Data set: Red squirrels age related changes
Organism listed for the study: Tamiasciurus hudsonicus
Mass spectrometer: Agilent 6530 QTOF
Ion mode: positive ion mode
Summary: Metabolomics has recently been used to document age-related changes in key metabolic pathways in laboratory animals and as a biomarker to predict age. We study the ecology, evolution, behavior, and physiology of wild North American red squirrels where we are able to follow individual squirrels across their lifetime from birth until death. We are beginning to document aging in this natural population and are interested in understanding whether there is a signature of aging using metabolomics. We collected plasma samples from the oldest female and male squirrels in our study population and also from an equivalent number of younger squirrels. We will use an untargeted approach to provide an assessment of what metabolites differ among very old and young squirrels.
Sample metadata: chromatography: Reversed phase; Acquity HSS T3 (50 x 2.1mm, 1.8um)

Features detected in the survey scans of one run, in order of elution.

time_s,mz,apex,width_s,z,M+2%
1542,804.615,3.2e3,4,2,-
1543,421.784,5.1e3,8,2,-
1543,812.088,4.9e3,6,-,-
1543,806.106,9.0e3,5,2,-
1544,809.107,7.0e3,7,-,-
1544,841.602,3.2e3,4,-,-
1544,808.090,9.5e3,5,-,-
1544,435.283,4.3e3,4,-,-
1544,817.076,3.7e3,5,2,-
1544,872.579,3.3e3,9,-,-
1544,890.545,3.1e3,10,-,-
1545,506.361,1.3e4,7,1,-
1545,339.183,6.5e3,7,-,-
1545,841.616,3.5e3,10,-,-
1545,772.620,2.1e4,6,1,18
1545,746.572,6.0e3,6,1,16
1546,619.294,9.4e3,9,1,-
1546,438.793,4.9e3,6,2,-
1546,868.562,3.9e3,5,-,-
1546,878.580,3.4e3,11,-,-
1547,819.111,5.5e3,6,1,28
1548,822.119,4.8e3,7,1,-
1548,824.624,4.3e3,3,-,-
1549,433.297,3.6e3,8,2,-
1549,430.796,5.2e3,7,2,-
1549,840.123,3.6e3,5,1,-
1550,822.635,2.2e4,8,1,23
1550,434.298,1.4e4,6,2,-
1550,830.636,1.0e4,5,2,-
1550,435.296,7.9e3,6,2,-
1550,895.624,4.1e3,5,1,38
1551,906.590,1.2e4,7,1,32
1551,844.620,1.6e4,8,1,33
1553,639.499,6.6e3,5,1,-
1553,909.558,4.9e3,11,-,-
1553,891.610,4.3e3,6,1,-
1554,868.605,4.8e3,5,1,-
1554,761.644,4.6e3,7,1,-
1554,783.620,4.0e3,6,-,-
1554,780.573,3.5e3,5,1,-
1554,832.660,3.5e3,4,-,-
1554,847.647,3.1e3,3,-,-
1554,685.555,6.9e3,11,1,-
1554,831.694,5.5e3,6,-,-
1554,854.726,5.0e3,34,-,-
1554,754.574,4.4e3,4,1,30
1554,821.631,4.3e3,9,-,-
1554,849.652,3.3e3,6,-,-
1556,760.596,3.4e3,21,-,-
1556,853.724,8.6e3,33,-,-
1556,689.518,6.7e3,4,-,-
1556,909.550,5.1e3,30,-,-
1556,690.531,3.8e3,4,-,-
1556,778.577,3.6e3,6,1,-
1557,610.541,1.9e4,5,1,13
1557,906.761,9.0e3,32,-,-
1557,182.968,6.4e3,10,-,-
1557,817.651,5.2e3,13,-,-
1557,575.505,2.0e4,5,1,16
1557,638.574,7.1e3,6,-,-
1557,639.569,3.5e3,3,-,-
1557,631.471,3.4e3,6,1,-
1557,624.556,3.3e3,6,1,-
1557,688.437,3.2e3,6,-,-
1558,316.235,4.6e3,6,2,-
1558,313.275,4.4e3,6,-,-
1558,935.742,3.6e3,7,-,-
1559,406.304,5.0e3,8,2,-
1560,925.738,4.6e3,7,-,-
1560,809.639,5.3e3,7,-,-
1560,426.795,5.3e3,8,2,-
1560,98.962,3.2e3,94,-,-
1560,910.555,3.2e3,27,-,-
1561,787.662,7.2e3,7,-,-
1561,864.649,3.6e3,6,-,-
1561,761.583,3.2e3,15,-,-
1561,925.725,4.8e3,3,1,-
1563,155.003,3.7e3,62,-,-
1563,878.725,3.6e3,13,-,-
1564,933.766,4.5e3,35,1,77
1564,110.008,3.1e3,115,-,-
1565,419.311,7.9e3,6,2,-
1565,883.747,3.2e3,5,-,-
1566,798.640,1.3e4,9,-,-
1566,852.712,3.9e3,32,-,-
1566,660.557,3.7e3,4,1,25
1566,844.622,3.1e3,6,-,-
1566,870.639,8.5e3,7,1,-
1566,688.574,3.2e3,25,-,-
1567,848.658,1.6e4,8,1,23
1568,894.725,1.8e4,25,1,-
1568,413.271,5.0e3,24,-,-
1568,785.661,4.6e3,7,-,-
1568,113.976,3.9e3,82,-,-
1568,715.583,3.5e3,34,-,-
1568,851.709,6.4e3,31,-,-
1568,784.659,5.3e3,5,-,-
1568,937.753,3.8e3,32,1,-
1568,205.988,3.1e3,63,-,-
1569,603.506,1.2e4,4,1,16
1569,879.740,9.0e3,35,1,-
1569,133.930,4.5e3,48,-,-
1570,787.646,3.8e3,10,-,-
1570,627.536,3.6e3,43,-,-
1570,905.759,1.4e4,35,-,-
1571,701.550,4.6e3,27,1,-
1571,864.651,3.3e3,10,-,-
1571,825.675,8.0e3,8,1,-
1571,169.984,6.8e3,80,-,-
1571,650.574,4.3e3,6,-,-
1571,883.761,3.9e3,10,-,-
1571,760.587,3.2e3,29,-,-
1572,329.243,5.9e3,5,2,-
1572,657.488,3.6e3,6,1,-
1572,601.522,2.0e4,6,1,-
1572,664.590,1.1e4,6,-,-
1572,619.531,6.7e3,6,1,17
1572,951.744,3.5e3,9,-,-
1572,699.480,3.1e3,6,1,-
1572,714.456,3.1e3,6,-,-
1573,748.623,7.1e3,7,1,19
1573,773.638,5.0e3,6,1,-
1573,142.990,5.3e3,94,-,-
1574,772.622,7.2e3,7,-,-
1574,909.731,1.7e4,5,1,23
1574,802.653,5.1e3,10,-,-
1575,794.608,4.3e3,7,1,-
1575,770.607,3.5e3,7,1,-
1575,419.312,8.6e3,7,2,-
1575,846.649,3.6e3,12,-,-
1576,159.982,6.5e3,93,-,-
1576,810.666,6.8e3,4,-,-
1576,730.577,5.7e3,7,1,24
1577,174.958,7.8e3,57,-,-
1577,780.584,4.0e3,9,1,-
1578,173.962,7.5e3,93,-,-
1578,176.953,4.8e3,56,-,-
1579,941.723,5.3e3,37,-,-
1579,138.972,4.1e3,61,-,-
1579,788.659,5.5e3,7,-,-
1580,145.955,1.7e4,94,-,-
1580,691.534,6.2e3,8,1,20
1580,944.747,3.4e3,10,1,-
1580,927.744,2.0e4,33,-,-
1580,369.353,1.4e4,35,-,-
1580,101.965,6.5e3,94,-,-
1581,167.010,5.9e3,93,-,-
1581,900.756,3.5e3,20,-,-
1581,904.759,5.2e3,22,-,-
1581,922.770,4.9e3,34,-,-
1581,910.776,4.4e3,8,-,-
1581,878.735,4.3e3,19,-,-
1581,910.552,3.1e3,7,-,-
1582,929.758,1.8e4,33,-,-
1582,928.750,1.3e4,33,-,-
1582,182.970,6.0e3,46,-,-
1582,891.731,4.7e3,10,-,-
1582,955.767,3.4e3,27,1,-
1582,695.576,2.0e4,11,1,-
1582,671.575,1.8e4,11,1,20
1582,141.960,1.2e4,94,-,-
1582,825.681,9.0e3,6,1,-
1582,899.720,5.1e3,28,-,-
1582,370.356,4.8e3,34,-,-
1582,687.568,4.6e3,35,-,-
1582,689.572,3.7e3,12,-,-
1582,827.702,3.2e3,9,-,-
1582,74.097,3.1e3,27,-,-
1583,881.757,2.2e4,22,-,-
1583,186.981,1.5e4,94,1,-
1583,669.560,1.4e4,13,1,-
1583,917.729,6.0e3,41,1,-
1583,923.770,3.6e3,24,-,-
1583,930.768,1.1e4,34,1,28
1583,896.762,1.0e4,25,1,32
1583,877.735,6.8e3,32,-,-
1584,140.995,1.3e4,94,-,-
1584,943.737,5.3e3,32,-,-
1584,921.749,5.2e3,42,-,-
1584,876.793,3.7e3,14,-,-
1584,882.760,1.2e4,24,1,15
1584,924.797,6.9e3,22,1,-
1584,135.926,3.1e3,47,-,-
1585,629.517,6.6e3,7,1,14
1585,942.731,4.0e3,33,-,-
1585,919.738,1.1e4,17,1,-
1585,775.640,4.3e3,10,-,-
1585,815.685,3.2e3,3,-,-
1586,935.741,6.0e3,7,1,-
1588,774.638,6.1e3,11,-,-
1588,796.628,6.4e3,9,1,-
1588,825.654,5.1e3,9,1,-
1589,806.636,6.2e3,6,2,-
1589,871.625,4.3e3,9,-,-
1589,422.299,4.2e3,8,-,-
1589,846.636,7.5e3,7,1,-
1589,867.615,6.2e3,6,1,63
1589,442.812,4.8e3,7,2,-
1590,882.592,1.4e4,8,1,31
1590,812.651,7.1e3,8,-,-
